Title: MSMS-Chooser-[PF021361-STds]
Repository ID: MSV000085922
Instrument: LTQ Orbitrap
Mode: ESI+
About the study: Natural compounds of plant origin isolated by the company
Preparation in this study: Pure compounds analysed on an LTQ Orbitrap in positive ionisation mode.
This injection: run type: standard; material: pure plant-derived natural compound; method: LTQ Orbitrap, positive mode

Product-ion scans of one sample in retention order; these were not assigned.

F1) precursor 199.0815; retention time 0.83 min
65.0062 1.00 / 121.0680 0.99 / 57.0706 0.17 / 79.0217 0.04

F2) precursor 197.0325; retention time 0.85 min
116.0055 1.00 / 79.0219 0.25 / 125.0107 0.20 / 146.0073 0.17 / 107.0001 0.12 / 57.0707 0.10 / 138.9994 0.09 / 167.0308 0.07 / 180.9662 0.06 / 137.0291 0.05 / 137.0018 0.04 / 147.0054 0.04

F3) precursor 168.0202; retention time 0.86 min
78.0139 1.00 / 62.9906 0.60 / 150.9510 0.41 / 79.0216 0.36 / 134.9561 0.27 / 152.9667 0.26 / 144.9878 0.26 / 108.0165 0.20 / 61.0113 0.20 / 123.9914 0.17 / 138.0181 0.16 / 145.9857 0.09 / 62.0192 0.08 / 80.0097 0.08

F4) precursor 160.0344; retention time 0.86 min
81.0175 1.00 / 79.0217 0.76 / 82.0208 0.66 / 80.0251 0.64 / 80.0210 0.23

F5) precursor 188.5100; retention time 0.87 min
178.9459 1.00 / 78.0139 0.66 / 57.0707 0.66 / 150.9511 0.65 / 79.0216 0.58 / 168.9621 0.40 / 152.9672 0.40 / 134.9560 0.37 / 62.9906 0.31 / 144.9878 0.28 / 123.9915 0.26 / 61.0113 0.17 / 108.0166 0.12 / 118.9250 0.08

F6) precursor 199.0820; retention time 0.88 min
65.0064 1.00 / 121.0684 0.99 / 57.0708 0.12

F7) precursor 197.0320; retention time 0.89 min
116.0053 1.00 / 79.0217 0.31 / 125.0106 0.23 / 137.0288 0.23 / 167.0305 0.20 / 146.0069 0.17 / 57.0707 0.16 / 107.0000 0.10 / 180.9667 0.09 / 138.9994 0.09 / 146.0338 0.07 / 56.9655 0.05

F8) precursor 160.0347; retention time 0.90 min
81.0177 1.00 / 79.0219 0.73 / 82.0210 0.66 / 80.0253 0.62 / 80.0212 0.21 / 65.9944 0.04

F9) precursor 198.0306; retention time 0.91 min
116.0055 1.00 / 57.0708 0.92 / 137.0291 0.72 / 117.0032 0.65 / 168.0285 0.63 / 138.0268 0.52 / 79.0218 0.36 / 121.0687 0.29 / 125.0111 0.28 / 56.9656 0.25 / 150.9516 0.25 / 167.0311 0.22 / 180.9668 0.22 / 146.0345 0.18

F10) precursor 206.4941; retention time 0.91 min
78.0138 1.00 / 79.0216 0.67 / 144.9878 0.58 / 196.9563 0.53 / 57.0706 0.39 / 62.9905 0.36 / 178.9456 0.31 / 150.9509 0.28 / 61.0113 0.21 / 168.9612 0.21 / 128.1071 0.21 / 153.9592 0.14 / 134.9562 0.11 / 152.9664 0.10

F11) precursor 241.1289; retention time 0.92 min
180.9840 1.00 / 84.9600 0.86 / 121.0680 0.52 / 162.9735 0.23 / 198.9944 0.19 / 57.0705 0.13 / 102.9703 0.13 / 65.0062 0.09 / 120.9807 0.05

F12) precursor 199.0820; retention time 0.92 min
121.0684 1.00 / 57.0707 0.29 / 65.0064 0.18
